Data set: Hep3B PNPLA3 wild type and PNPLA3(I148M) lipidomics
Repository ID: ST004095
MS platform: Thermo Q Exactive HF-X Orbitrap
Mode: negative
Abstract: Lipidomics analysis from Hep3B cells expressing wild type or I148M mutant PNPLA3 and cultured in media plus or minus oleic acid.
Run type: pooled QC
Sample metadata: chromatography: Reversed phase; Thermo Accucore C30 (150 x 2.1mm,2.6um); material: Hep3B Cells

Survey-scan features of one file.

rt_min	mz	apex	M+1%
14.36	786.5275	9.7e4	-
14.36	890.5674	7.6e4	-
14.38	1620.2142	2.0e5	-
14.38	900.5292	1.9e5	34
14.38	1646.2314	1.8e5	-
14.38	988.5807	1.2e5	-
14.38	688.5883	1.2e5	-
14.38	910.6427	1.1e5	-
14.38	1594.1964	1.1e5	-
14.39	924.6506	2.9e5	21
14.39	906.5458	1.8e5	47
14.39	770.9642	1.1e5	-
14.39	1007.8973	8.1e4	-
14.39	748.6171	5.6e4	-
14.41	884.5599	1.3e5	-
14.41	848.5953	1.1e5	-
14.41	770.1814	8.2e4	-
14.41	208.1572	7.3e4	-
14.42	818.5895	2.5e5	-
14.42	1647.2331	1.7e5	45
14.42	1138.7455	1.2e5	79
14.42	1584.1911	1.2e5	-
14.42	1643.2687	9.6e4	-
14.42	1586.1974	6.2e4	-
14.44	795.6370	3.5e5	45
14.44	1621.2174	2.1e5	59
14.44	1516.1310	1.8e5	121
14.44	946.5866	1.1e5	-
14.45	214.4592	2.3e5	-
14.45	481.3323	1.6e5	-
14.45	928.6166	1.5e5	-
14.45	1507.1489	1.1e5	-
14.45	832.1670	1.1e5	-
14.47	858.5456	2.6e5	53
14.47	881.5322	2.0e5	-
14.47	796.5686	1.7e5	-
14.47	862.6358	1.5e5	-
14.47	1555.2146	1.3e5	108
14.47	1644.2714	1.1e5	-
14.47	833.0499	1.1e5	-
